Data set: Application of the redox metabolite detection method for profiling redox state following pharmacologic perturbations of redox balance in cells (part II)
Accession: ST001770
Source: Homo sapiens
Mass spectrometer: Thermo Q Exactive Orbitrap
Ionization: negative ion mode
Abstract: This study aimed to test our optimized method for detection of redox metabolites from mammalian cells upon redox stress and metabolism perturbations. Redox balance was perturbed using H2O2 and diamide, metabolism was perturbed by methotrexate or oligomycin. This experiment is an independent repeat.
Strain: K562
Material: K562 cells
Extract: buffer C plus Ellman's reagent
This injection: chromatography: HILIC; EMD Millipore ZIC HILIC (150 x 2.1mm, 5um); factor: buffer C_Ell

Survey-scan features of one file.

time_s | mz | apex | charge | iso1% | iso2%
127 | 255.984 | 4.4e5 | 1 | 16 | 49
127 | 849.612 | 3.7e5 | - | - | -
127 | 393.982 | 3.1e5 | 1 | 17 | -
127 | 514.285 | 2.6e5 | 1 | 22 | -
127 | 135.971 | 2.1e5 | - | - | -
127 | 823.586 | 2.0e5 | - | - | -
127 | 714.513 | 1.6e5 | - | - | -
127 | 289.932 | 1.4e5 | - | - | -
127 | 866.561 | 1.4e5 | 1 | 60 | -
127 | 336.327 | 1.4e5 | - | - | -
127 | 143.071 | 1.0e5 | - | - | -
127 | 762.553 | 8.3e4 | - | - | -
127 | 253.145 | 7.9e4 | - | - | -
127 | 226.181 | 7.1e4 | - | - | -
127 | 259.948 | 6.6e4 | - | - | -
127 | 292.192 | 6.6e4 | - | - | -
127 | 294.135 | 6.1e4 | - | - | -
128 | 243.974 | 1.8e5 | - | - | -
129 | 195.030 | 9.4e5 | - | - | -
129 | 81.046 | 8.7e5 | - | - | -
129 | 152.989 | 7.1e5 | - | - | -
129 | 268.065 | 4.1e5 | 1 | 16 | -
129 | 169.098 | 2.8e5 | - | - | -
129 | 243.172 | 2.5e5 | - | - | -
129 | 155.000 | 2.4e5 | - | - | -
129 | 122.991 | 2.0e5 | - | - | -
129 | 134.895 | 1.7e5 | - | - | -
129 | 239.140 | 1.5e5 | - | - | -
129 | 102.056 | 1.5e5 | - | - | -
129 | 155.992 | 1.4e5 | - | - | -
129 | 297.896 | 1.4e5 | - | - | -
129 | 872.607 | 1.4e5 | - | - | -
129 | 224.039 | 1.0e5 | - | - | -
129 | 173.118 | 9.8e4 | - | - | -
129 | 236.125 | 9.6e4 | - | - | -
129 | 225.008 | 9.0e4 | - | - | -
129 | 297.244 | 8.7e4 | - | - | -
129 | 238.109 | 8.7e4 | - | - | -
129 | 313.250 | 8.3e4 | - | - | -
129 | 261.491 | 8.2e4 | - | - | -
129 | 248.973 | 7.4e4 | - | - | -
129 | 235.134 | 6.4e4 | - | - | -
129 | 698.517 | 6.0e4 | - | - | -
130 | 295.898 | 3.7e5 | - | - | -
130 | 513.994 | 5.8e4 | - | - | -
131 | 171.103 | 7.8e5 | - | - | -
131 | 291.920 | 3.7e5 | 1 | 11 | 29
131 | 289.923 | 2.9e5 | - | - | -
131 | 170.028 | 1.7e5 | - | - | -
131 | 145.087 | 1.4e5 | - | - | -
131 | 117.929 | 1.4e5 | - | - | -
131 | 238.067 | 1.3e5 | - | - | -
131 | 281.060 | 1.2e5 | - | - | -
131 | 159.103 | 1.2e5 | - | - | -
131 | 228.161 | 8.8e4 | - | - | -
131 | 279.127 | 7.5e4 | - | - | -
131 | 231.974 | 7.0e4 | - | - | -
131 | 114.934 | 6.8e4 | - | - | -
131 | 378.242 | 6.5e4 | - | - | -
131 | 521.994 | 6.2e4 | - | - | -
131 | 225.114 | 5.9e4 | - | - | -
131 | 291.003 | 5.8e4 | - | - | -
133 | 248.093 | 1.3e5 | - | - | -
133 | 231.124 | 9.8e4 | - | - | -
133 | 247.930 | 8.2e4 | - | - | -
134 | 350.119 | 8.2e5 | 1 | 21 | 6
134 | 254.698 | 4.5e5 | 3 | 26 | -
134 | 214.109 | 3.1e5 | - | - | -
134 | 157.087 | 2.8e5 | - | - | -
134 | 464.302 | 2.8e5 | 1 | 44 | -
134 | 154.088 | 2.1e5 | - | - | -
134 | 795.562 | 1.8e5 | - | - | -
134 | 272.141 | 1.7e5 | - | - | -
134 | 185.987 | 1.7e5 | - | - | -
134 | 183.103 | 1.6e5 | - | - | -
134 | 238.128 | 1.5e5 | - | - | -
134 | 561.971 | 1.4e5 | - | - | -
134 | 273.171 | 1.3e5 | - | - | -
134 | 429.629 | 1.2e5 | 2 | 76 | -
134 | 260.493 | 1.2e5 | - | - | -
134 | 557.083 | 1.2e5 | 1 | 30 | -
134 | 318.986 | 1.1e5 | - | - | -
134 | 749.538 | 1.1e5 | - | - | -
134 | 373.161 | 1.1e5 | - | - | -
134 | 344.036 | 9.0e4 | - | - | -
134 | 315.182 | 8.1e4 | - | - | -
134 | 237.134 | 7.2e4 | - | - | -
134 | 255.631 | 7.1e4 | - | - | -
134 | 301.158 | 6.9e4 | - | - | -
134 | 127.077 | 6.7e4 | - | - | -
134 | 198.990 | 6.7e4 | - | - | -
134 | 501.665 | 6.6e4 | - | - | -
134 | 103.999 | 6.4e4 | - | - | -
134 | 438.992 | 6.1e4 | - | - | -
134 | 487.650 | 6.0e4 | 2 | 91 | -
134 | 267.124 | 5.8e4 | - | - | -
135 | 245.130 | 6.3e5 | 1 | 17 | -
135 | 372.157 | 2.6e5 | - | - | -
135 | 236.039 | 1.4e5 | - | - | -
135 | 408.124 | 1.1e5 | - | - | -
135 | 381.125 | 8.7e4 | - | - | -
135 | 302.991 | 7.0e4 | - | - | -
135 | 574.108 | 5.9e4 | - | - | -
136 | 452.096 | 5.4e5 | 1 | 19 | 11
136 | 236.093 | 4.1e5 | 1 | 13 | -
136 | 174.056 | 3.4e5 | - | - | -
136 | 263.576 | 1.5e5 | - | - | -
136 | 331.188 | 1.3e5 | - | - | -
136 | 260.114 | 1.2e5 | - | - | -
136 | 230.639 | 1.2e5 | - | - | -
136 | 309.102 | 1.1e5 | - | - | -
136 | 277.029 | 1.0e5 | - | - | -
136 | 167.048 | 9.3e4 | - | - | -
136 | 514.673 | 7.7e4 | - | - | -
136 | 548.148 | 7.5e4 | - | - | -
136 | 502.165 | 7.4e4 | - | - | -
136 | 220.147 | 6.3e4 | - | - | -
136 | 845.646 | 6.1e4 | - | - | -
137 | 236.002 | 6.1e5 | - | - | -
137 | 241.145 | 8.5e4 | - | - | -
138 | 182.046 | 1.0e6 | - | - | -
138 | 192.013 | 5.8e5 | 1 | 11 | -
138 | 336.996 | 7.8e4 | 3 | 44 | -
138 | 395.969 | 6.5e4 | - | - | -
139 | 279.992 | 2.9e5 | - | - | -
140 | 141.983 | 9.8e5 | - | - | -
140 | 202.109 | 7.9e5 | 1 | 14 | -
140 | 129.052 | 2.9e5 | - | - | -
140 | 197.012 | 2.7e5 | - | - | -
140 | 126.996 | 2.5e5 | - | - | -
140 | 206.004 | 2.4e5 | - | - | -
140 | 239.056 | 1.8e5 | - | - | -
140 | 503.982 | 1.5e5 | - | - | -
140 | 185.112 | 1.4e5 | - | - | -
140 | 156.983 | 1.3e5 | - | - | -
140 | 790.543 | 1.2e5 | - | - | -
140 | 169.087 | 1.2e5 | - | - | -
140 | 149.993 | 1.1e5 | - | - | -
140 | 237.006 | 9.6e4 | - | - | -
140 | 92.022 | 8.0e4 | - | - | -
140 | 423.965 | 7.8e4 | - | - | -
140 | 95.014 | 7.1e4 | - | - | -
142 | 168.013 | 4.8e5 | - | - | -
142 | 143.980 | 2.8e5 | - | - | -
142 | 129.062 | 1.6e5 | - | - | -
142 | 129.019 | 1.5e5 | - | - | -
142 | 128.072 | 1.2e5 | - | - | -
142 | 726.548 | 9.2e4 | - | - | -
142 | 96.977 | 8.1e4 | - | - | -
142 | 128.993 | 7.1e4 | - | - | -
142 | 492.874 | 6.2e4 | - | - | -
142 | 275.104 | 5.9e4 | - | - | -
142 | 261.134 | 5.8e4 | - | - | -
144 | 135.057 | 3.0e5 | - | - | -
144 | 203.002 | 1.4e5 | - | - | -
144 | 873.675 | 1.4e5 | - | - | -
144 | 209.990 | 1.1e5 | - | - | -
144 | 746.517 | 6.6e4 | - | - | -
144 | 129.016 | 6.6e4 | - | - | -
147 | 149.000 | 1.2e5 | - | - | -
147 | 780.580 | 1.1e5 | - | - | -
147 | 758.577 | 1.1e5 | - | - | -
147 | 161.009 | 8.7e4 | - | - | -
147 | 122.025 | 7.7e4 | - | - | -
147 | 110.025 | 6.1e4 | - | - | -
149 | 91.022 | 1.0e6 | - | - | -
149 | 172.992 | 6.6e5 | - | - | -
149 | 178.984 | 2.2e5 | - | - | -
149 | 125.025 | 8.3e4 | - | - | -
149 | 904.558 | 6.4e4 | - | - | -
151 | 151.040 | 7.3e5 | - | - | -
151 | 195.066 | 4.0e5 | - | - | -
151 | 136.017 | 1.7e5 | - | - | -
151 | 151.981 | 9.2e4 | - | - | -
151 | 225.077 | 9.1e4 | - | - | -
151 | 130.087 | 6.9e4 | - | - | -
151 | 335.017 | 6.6e4 | - | - | -
151 | 161.046 | 6.2e4 | - | - | -
151 | 348.978 | 5.8e4 | - | - | -
153 | 138.020 | 9.4e5 | - | - | -
153 | 178.999 | 2.3e5 | - | - | -
153 | 149.001 | 2.1e5 | - | - | -
153 | 75.009 | 1.3e5 | - | - | -
153 | 182.082 | 1.2e5 | - | - | -
153 | 490.882 | 1.1e5 | 1 | 23 | -
153 | 389.987 | 8.9e4 | - | - | -
153 | 164.036 | 6.7e4 | - | - | -
153 | 183.103 | 6.6e4 | - | - | -
155 | 206.082 | 2.2e5 | - | - | -
155 | 200.003 | 1.9e5 | - | - | -
155 | 74.991 | 1.5e5 | - | - | -
155 | 171.012 | 1.1e5 | - | - | -
155 | 137.036 | 7.4e4 | - | - | -
155 | 121.999 | 6.8e4 | - | - | -
155 | 351.966 | 6.1e4 | - | - | -
155 | 344.036 | 6.0e4 | - | - | -
157 | 131.071 | 2.4e5 | - | - | -
157 | 381.982 | 2.0e5 | - | - | -
157 | 549.951 | 1.4e5 | 1 | 29 | -
157 | 92.022 | 9.6e4 | - | - | -
